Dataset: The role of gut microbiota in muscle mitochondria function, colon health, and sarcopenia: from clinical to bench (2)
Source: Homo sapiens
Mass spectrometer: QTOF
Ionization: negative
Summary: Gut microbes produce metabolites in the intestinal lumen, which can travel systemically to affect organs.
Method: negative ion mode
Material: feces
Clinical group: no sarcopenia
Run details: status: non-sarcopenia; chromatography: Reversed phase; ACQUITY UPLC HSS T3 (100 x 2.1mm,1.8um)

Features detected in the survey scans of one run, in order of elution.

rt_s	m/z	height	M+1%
277	380.146	8.0e2	-
277	193.004	6.7e2	-
277	439.139	6.2e2	-
277	372.040	5.6e2	-
277	277.920	4.7e2	-
277	257.139	4.1e2	-
277	201.113	3.9e2	-
277	298.983	3.7e2	-
277	279.917	3.0e2	-
277	293.034	1.0e3	-
277	254.993	6.1e2	-
277	331.119	4.9e2	-
277	353.127	4.0e2	-
277	187.861	3.8e2	-
278	217.048	1.1e3	-
278	339.181	7.7e2	-
278	229.144	5.8e2	-
278	361.222	3.6e2	-
278	168.887	3.1e2	-
279	530.249	4.1e2	-
279	394.113	3.6e2	-
279	1036.994	3.1e2	-
279	431.144	6.8e2	-
279	359.169	5.4e2	-
280	408.129	1.4e3	25
280	422.137	1.0e3	32
280	469.998	7.0e2	-
280	505.974	6.5e2	-
280	547.001	5.1e2	-
280	507.971	5.1e2	-
280	381.110	4.1e2	-
280	595.180	4.0e2	-
280	179.841	3.9e2	-
280	471.995	3.7e2	-
280	241.107	6.1e2	-
280	130.066	4.6e2	-
280	548.998	3.7e2	-
280	367.186	3.1e2	-
280	243.898	2.6e2	-
281	257.129	8.0e2	-
281	327.087	7.6e2	-
281	484.127	4.8e2	-
281	722.374	3.2e2	-
281	375.200	4.1e2	-
282	333.097	7.8e2	-
282	452.118	4.5e2	-
282	406.207	7.2e2	-
282	357.190	5.0e2	-
283	652.293	3.3e2	-
283	389.165	2.8e2	-
283	333.143	2.7e2	-
283	713.281	8.2e2	-
283	627.338	4.5e2	-
283	498.223	3.8e2	-
284	654.312	7.9e2	47
284	693.258	6.6e2	-
284	983.990	4.3e2	-
284	225.113	4.2e2	-
284	694.275	9.7e2	41
284	239.129	5.6e2	-
284	736.239	5.3e2	-
284	414.187	4.4e2	-
284	425.183	3.9e2	-
284	407.173	3.2e2	-
285	380.145	1.3e3	-
285	155.107	1.2e3	-
285	615.314	8.8e2	-
285	729.249	3.9e2	-
285	911.488	3.7e2	-
285	714.284	3.5e2	-
285	378.118	4.6e2	-
285	408.222	4.3e2	-
285	453.296	3.5e2	-
285	271.156	3.4e2	-
286	651.290	7.1e2	-
286	315.123	7.0e2	-
286	189.957	3.3e2	-
286	484.207	2.8e2	-
286	223.098	3.3e2	-
287	721.310	4.1e2	-
287	179.108	3.9e2	-
288	168.887	3.2e2	-
288	417.133	8.4e2	-
288	384.175	6.3e2	-
289	259.182	1.2e3	-
289	291.171	6.1e2	-
289	341.149	3.2e2	-
289	563.234	5.7e2	-
289	571.249	3.0e2	-
290	468.212	8.3e2	36
290	536.215	3.6e2	-
290	1036.992	2.9e2	-
290	317.196	5.0e2	-
290	122.894	4.4e2	-
291	470.228	1.4e3	27
291	170.885	3.2e2	-
291	407.174	3.0e2	-
291	475.945	5.5e2	-
291	437.972	5.2e2	-
291	533.223	4.4e2	-
291	103.921	3.3e2	-
292	387.107	1.1e3	-
292	450.103	6.6e2	-
292	343.082	6.4e2	-
292	427.099	4.7e2	-
292	327.087	4.3e2	-
292	215.129	3.8e2	-
292	223.840	4.7e2	-
292	439.969	2.9e2	-
293	473.949	6.0e2	-
293	357.156	3.9e2	-
293	224.826	3.8e2	-
293	357.190	3.0e2	-
293	351.081	7.0e2	-
293	115.077	5.7e2	-
293	358.094	5.2e2	-
293	222.830	4.3e2	-
293	281.102	3.6e2	-
294	401.184	7.8e2	-
294	141.017	5.0e2	-
294	371.153	4.7e2	-
294	187.861	3.4e2	-
294	236.072	3.2e2	-
294	110.984	2.7e2	-
294	113.097	6.9e2	-
295	143.865	1.1e3	-
295	349.176	9.8e2	-
295	527.238	4.3e2	-
295	454.172	4.1e2	-
295	337.120	4.1e2	-
295	514.891	4.0e2	-
295	500.202	3.9e2	-
295	627.337	2.5e2	-
296	364.139	1.2e3	-
296	138.019	1.1e3	-
296	193.087	1.0e3	-
296	301.144	9.3e2	-
296	389.162	4.4e2	-
296	436.160	4.1e2	-
296	125.874	4.0e2	-
296	489.212	4.8e2	-
296	197.903	4.6e2	-
296	359.207	3.7e2	-
297	220.846	3.7e2	-
297	203.832	3.3e2	-
297	113.989	3.8e2	-
297	271.155	3.5e2	-
298	257.166	9.7e2	-
298	428.203	8.3e2	-
298	289.192	7.9e2	-
298	661.287	6.2e2	-
298	243.898	3.4e2	-
298	198.906	3.3e2	-
298	339.109	3.1e2	-
298	333.181	6.7e2	-
298	195.933	5.0e2	-
298	249.978	4.5e2	-
298	363.947	4.3e2	-
298	325.977	4.2e2	-
298	491.226	4.1e2	-
298	223.095	4.0e2	-
298	361.954	3.4e2	-
298	686.338	3.2e2	-
298	195.772	2.7e2	-
299	139.113	6.8e2	-
299	491.285	6.4e2	-
299	385.169	4.1e2	-
299	245.138	3.4e2	-
300	179.842	2.6e2	-
300	117.929	2.3e2	-
300	413.199	1.0e3	-
300	414.894	4.3e2	-
300	581.937	3.6e2	-
300	531.223	2.8e2	-
301	475.232	6.1e2	-
301	447.887	5.0e2	-
301	579.940	4.6e2	-
301	241.144	3.7e2	-
301	232.059	3.6e2	-
301	241.014	6.1e2	-
301	565.320	3.8e2	-
301	981.015	2.8e2	-
302	832.356	7.0e2	-
302	201.024	3.5e2	-
302	415.675	3.0e2	-
302	183.103	4.5e2	-
302	220.846	2.8e2	-
303	589.302	8.7e2	38
303	257.139	4.1e2	-
303	412.139	3.9e2	-
303	421.128	3.1e2	-
304	267.010	7.1e2	-
304	367.211	5.8e2	-
304	147.081	8.3e2	-
304	581.165	8.1e2	-
304	440.092	6.3e2	-
304	357.025	6.2e2	-
304	275.090	6.0e2	-
304	253.042	5.7e2	-
304	329.001	5.6e2	-
304	476.068	5.3e2	-
304	247.155	4.2e2	-
304	282.982	3.1e2	-
304	330.005	3.0e2	-
305	106.043	1.3e3	-
305	313.035	1.2e3	-
305	425.127	8.7e2	-
305	119.051	7.5e2	-
305	619.220	5.1e2	-
305	351.933	4.8e2	-
305	523.094	4.0e2	-
305	197.764	3.7e2	-
305	193.816	3.6e2	-
305	119.037	2.8e2	-
305	385.166	6.9e2	-
305	273.170	6.4e2	-
305	335.993	5.8e2	-
305	231.060	4.6e2	-
305	231.043	4.1e2	-
305	301.067	3.9e2	-
305	333.137	3.0e2	-
306	565.321	2.8e2	-
306	291.055	8.8e2	-
306	213.113	4.6e2	-
307	607.228	5.4e2	-
307	538.227	3.9e2	-
307	232.060	3.9e2	-
307	173.088	3.0e2	-
308	359.169	4.5e2	-
308	173.083	2.6e2	-
308	364.103	1.3e3	-
308	425.970	8.5e2	-
308	427.968	5.4e2	-
308	463.206	3.5e2	-
309	299.093	1.2e3	-
309	304.077	9.5e2	-
309	362.087	8.7e2	-
309	337.084	7.3e2	-
309	461.946	6.1e2	-
309	463.944	6.0e2	-
309	220.846	5.3e2	-
309	256.822	3.3e2	-
309	173.012	2.9e2	-
309	485.227	5.0e2	-
309	390.057	4.1e2	-
309	313.107	3.8e2	-
309	514.891	3.4e2	-
311	311.092	7.1e2	-
311	179.108	5.7e2	-
311	125.874	4.6e2	-
311	222.831	4.5e2	-
311	981.015	3.1e2	-
311	115.077	7.9e2	-
311	223.840	7.7e2	-
311	224.826	4.0e2	-
311	447.203	3.4e2	-
311	253.827	3.0e2	-
312	555.189	1.1e3	-
312	657.346	6.2e2	-
312	249.978	3.6e2	-
312	345.226	3.8e2	-
313	415.176	9.4e2	-
314	375.274	8.2e2	-
314	579.184	3.7e2	-
314	201.025	3.3e2	-
314	273.170	3.2e2	-
314	127.871	2.6e2	-
315	593.248	4.8e2	-
315	103.920	3.2e2	-
315	194.928	8.1e2	-
315	475.232	4.4e2	-
315	103.977	3.2e2	-
315	210.950	2.9e2	-
315	245.895	2.9e2	-
316	168.030	8.3e2	-
316	605.294	3.6e2	-
317	341.196	5.0e2	-
317	170.885	4.6e2	-
317	215.129	2.8e2	-
317	315.160	5.5e2	-
317	373.259	3.9e2	-
317	211.946	3.6e2	-
318	378.155	4.6e2	-
318	363.941	3.0e2	-
318	307.072	4.9e2	-
318	297.983	4.2e2	-
319	373.185	6.8e2	-
319	195.773	4.3e2	-
319	291.171	3.9e2	-
319	115.077	1.2e3	-
319	981.016	2.8e2	-
319	327.124	2.7e2	-
320	177.845	3.8e2	-
320	125.874	3.2e2	-
320	631.274	3.0e2	-
320	421.258	7.0e2	-
320	313.896	3.0e2	-
321	207.020	1.1e3	-
321	311.899	9.8e2	-
321	313.164	2.9e2	-
321	309.901	1.1e3	-
321	397.096	1.0e3	-
321	400.070	7.1e2	-
321	269.010	6.5e2	-
321	312.998	5.5e2	-
321	105.071	4.8e2	-
321	209.016	3.9e2	-
321	369.912	2.9e2	-
322	310.024	1.3e3	-
322	307.049	1.2e3	-
322	657.348	8.1e2	-
322	534.306	5.0e2	-
322	243.160	4.7e2	-
322	283.005	4.2e2	-
322	285.980	3.3e2	-
322	514.300	2.7e2	-
322	174.121	6.6e2	-
322	315.159	6.5e2	-
322	509.228	3.6e2	-
322	673.344	3.4e2	-
323	547.327	1.4e3	31
323	583.303	9.4e2	31
323	273.076	6.5e2	-
323	378.155	5.3e2	-
323	381.227	9.2e2	-
323	211.133	7.4e2	-
323	595.183	5.0e2	-
323	610.324	3.9e2	-
323	158.847	3.5e2	-
324	373.258	7.3e2	-
324	492.294	3.7e2	-
324	434.984	3.0e2	-
325	274.144	9.4e2	-
325	369.174	7.0e2	-
325	310.121	4.2e2	-
325	505.243	3.7e2	-
326	407.279	6.0e2	-
326	177.845	2.9e2	-
327	327.087	6.1e2	-
327	445.226	3.2e2	-
327	245.896	2.9e2	-
328	430.224	3.8e2	-
328	515.266	1.2e3	28
328	675.301	4.9e2	-
328	210.950	4.3e2	-
328	166.866	3.0e2	-
328	110.984	3.0e2	-
329	224.827	4.5e2	-
329	225.113	1.1e3	-
329	296.113	8.1e2	-
329	178.834	6.7e2	-
329	181.123	3.4e2	-
329	569.313	2.8e2	-
330	223.098	7.8e2	-
330	179.108	6.6e2	-
330	407.174	6.2e2	-
330	385.168	6.1e2	-
330	478.293	3.3e2	-
330	177.845	3.3e2	-
330	363.941	3.3e2	-
330	215.129	2.9e2	-
330	373.092	1.2e3	26
331	387.201	8.4e2	-
331	261.170	4.1e2	-
331	249.977	2.5e2	-
332	258.819	4.2e2	-
332	245.895	3.7e2	-
333	405.264	5.9e2	-
333	609.327	3.8e2	-
333	166.865	3.5e2	-
334	611.342	5.0e2	-
334	520.909	2.6e2	-
335	369.174	5.6e2	-
335	203.832	5.4e2	-
335	555.256	5.0e2	-
335	256.822	4.4e2	-
335	641.316	2.6e2	-
335	227.128	1.1e3	-
335	170.885	4.4e2	-
335	473.216	4.2e2	-
336	127.113	7.9e2	-
336	125.874	4.1e2	-
336	315.180	4.0e2	-
337	369.228	3.6e2	-
337	119.947	3.4e2	-
337	197.118	3.2e2	-
337	217.850	4.5e2	-
338	172.994	5.3e2	-
338	252.051	5.2e2	-
338	211.946	3.7e2	-
338	170.997	1.2e3	-
338	207.066	1.1e3	-
338	528.342	8.4e2	-
338	367.209	6.0e2	-
338	470.092	5.5e2	-
338	472.089	3.6e2	-
339	515.226	5.9e2	-
339	408.223	5.9e2	-
339	327.217	3.2e2	-
339	430.225	4.6e2	-
